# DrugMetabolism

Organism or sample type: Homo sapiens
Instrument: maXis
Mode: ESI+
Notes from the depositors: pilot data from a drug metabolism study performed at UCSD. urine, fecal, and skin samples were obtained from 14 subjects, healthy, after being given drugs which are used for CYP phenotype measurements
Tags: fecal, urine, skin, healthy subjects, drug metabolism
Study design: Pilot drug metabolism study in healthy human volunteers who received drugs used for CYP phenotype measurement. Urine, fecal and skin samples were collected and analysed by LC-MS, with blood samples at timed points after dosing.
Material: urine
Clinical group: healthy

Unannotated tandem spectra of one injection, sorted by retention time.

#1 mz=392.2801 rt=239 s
n	mz	rel_int (%)
1	151.0238	5.61
2	166.9261	12.54
3	173.1315	7.26
4	189.1666	8.91
5	191.0723	10.56
6	215.0534	11.55
7	229.0808	8.58
8	279.1732	5.61
9	288.8578	6.60
10	298.9769	5.28
11	302.8668	10.56
12	305.1346	12.54
13	331.0173	6.93
14	348.9105	5.94
15	352.1754	5.61
16	352.9475	6.27
17	361.8952	12.87
18	367.4483	9.90
19	388.9379	6.27
20	389.9182	11.55
21	392.2837	100.00

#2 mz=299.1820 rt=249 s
n	mz	rel_int (%)
1	164.0079	10.72
2	257.1345	5.36
3	282.1614	6.94
4	283.0379	6.31
5	283.1716	6.94
6	299.1863	100.00

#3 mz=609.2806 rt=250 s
n	mz	rel_int (%)
1	151.9811	9.83
2	159.0206	7.59
3	186.9800	6.18
4	212.9663	6.18
5	257.2242	5.90
6	258.2306	5.90
7	274.9675	7.03
8	275.0037	6.46
9	290.9923	9.27
10	331.0863	8.15
11	424.8774	5.90
12	447.2061	8.43
13	475.1765	7.03
14	497.1141	6.18
15	504.7279	10.39
16	507.2237	17.14
17	520.2387	6.74
18	523.2108	6.46
19	524.1972	6.46
20	547.1750	11.24
21	549.2488	100.00
22	549.7434	8.15
23	550.2449	25.00
24	551.2561	16.02
25	565.1876	9.83
26	566.1812	7.31
27	568.2491	12.65
28	607.0640	6.46

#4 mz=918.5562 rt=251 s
n	mz	rel_int (%)
1	141.0140	9.68
2	159.0220	10.38
3	177.0387	10.78
4	177.1660	3.12
5	195.0492	2.82
6	199.0218	18.14
7	257.2251	67.43
8	258.2239	5.65
9	258.2636	2.62
10	270.2305	2.32
11	433.2312	3.43
12	451.2664	3.83
13	465.1571	2.32
14	466.8830	2.22
15	468.2985	43.85
16	469.3036	11.79
17	470.2170	2.62
18	470.2754	2.32
19	470.7409	5.85
20	473.2549	100.00
21	474.2535	20.17
22	504.8356	2.32
23	607.1321	2.62
24	706.3460	2.12
25	731.0671	2.12
26	790.0839	2.42
27	858.9963	2.32
28	884.9730	2.32

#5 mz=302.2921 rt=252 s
n	mz	rel_int (%)
1	183.0783	80.77
2	200.0241	69.23
3	250.8765	100.00
4	260.8701	84.63
5	261.1391	61.51
6	270.0274	92.28
7	281.1870	100.00
8	283.2830	61.51

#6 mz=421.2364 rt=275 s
n	mz	rel_int (%)
1	146.9841	3.49
2	203.0516	3.14
3	204.0417	3.83
4	221.0574	5.92
5	243.9403	4.01
6	256.8858	2.96
7	320.8457	4.35
8	321.1454	11.32
9	322.1462	4.01
10	323.1283	3.83
11	323.1563	4.18
12	324.7074	4.01
13	338.8412	4.01
14	348.8997	3.31
15	378.9381	2.96
16	398.8734	4.18
17	403.1060	2.96
18	403.2059	4.35
19	411.0418	2.79
20	414.9298	2.79
21	416.9748	4.35
22	419.1849	7.49
23	421.2334	100.00

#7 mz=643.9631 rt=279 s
n	mz	rel_int (%)
1	102.0660	100.00
2	275.9254	66.65
3	364.8287	38.10
4	367.8116	38.10
5	421.7169	42.84
6	428.9550	40.48
7	464.0393	40.48
8	468.7734	47.61
9	532.8717	38.10
10	536.1012	64.29
11	542.8625	38.10
12	580.9953	47.61
13	585.0562	42.84

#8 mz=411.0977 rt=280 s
n	mz	rel_int (%)
1	80.9429	5.79
2	88.0399	7.62
3	164.9179	13.42
4	201.0743	9.45
5	226.9007	5.79
6	239.0984	7.93
7	247.8880	5.18
8	266.1297	7.32
9	279.0576	7.01
10	298.9774	7.32
11	309.0944	6.10
12	312.9881	9.45
13	319.3079	6.40
14	367.8745	6.10
15	368.7560	8.54
16	371.1568	7.01
17	371.2194	7.01
18	374.2448	7.62
19	388.1631	8.84
20	411.0948	100.00

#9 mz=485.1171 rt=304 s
n	mz	rel_int (%)
1	82.9385	4.73
2	142.9362	4.52
3	154.9985	5.16
4	220.9239	3.87
5	227.1777	3.66
6	278.8867	6.02
7	299.0833	7.96
8	302.1486	4.09
9	311.2521	4.73
10	336.0039	3.44
11	337.1095	3.44
12	344.1305	3.87
13	371.0971	6.02
14	374.2064	6.67
15	425.2070	3.44
16	428.9852	3.44
17	469.3432	3.66
18	483.3087	3.66
19	485.1133	100.00

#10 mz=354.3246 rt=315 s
n	mz	rel_int (%)
1	93.0425	6.38
2	99.0565	9.56
3	99.1143	5.92
4	115.0232	4.78
5	130.0596	5.24
6	131.0880	5.24
7	147.0816	4.56
8	163.1089	6.15
9	177.0241	3.87
10	197.1002	3.87
11	234.8926	4.78
12	235.8791	3.64
13	269.1063	4.78
14	293.2689	4.33
15	295.1169	3.87
16	301.2558	5.01
17	309.1346	3.64
18	313.2969	15.26
19	315.0183	4.56
20	317.2151	5.24
21	319.0116	4.10
22	325.1213	6.84
23	325.2578	5.24
24	329.3057	4.56
25	331.3024	100.00
26	332.3040	11.61
27	333.2984	4.10
28	354.3209	54.88

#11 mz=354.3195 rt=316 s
n	mz	rel_int (%)
1	75.0210	7.95
2	110.0449	6.82
3	115.0101	5.97
4	117.0683	9.94
5	131.0846	13.07
6	141.0994	6.25
7	147.0801	8.52
8	162.1007	11.93
9	164.0763	7.39
10	199.1523	7.95
11	201.1631	6.82
12	228.1944	5.40
13	261.2173	6.25
14	280.2617	8.52
15	282.2785	5.40
16	289.2513	9.66
17	296.8554	5.97
18	313.2535	8.24
19	313.2944	16.76
20	314.2966	5.68
21	331.3040	100.00
22	332.3023	21.88
23	333.3113	8.24
24	334.3210	7.95
25	336.3304	5.97
26	349.3166	16.76
27	350.3125	7.10
28	354.3167	45.46

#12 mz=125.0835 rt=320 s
n	mz	rel_int (%)
1	124.0856	100.00
2	124.1333	6.62
3	125.0800	79.83
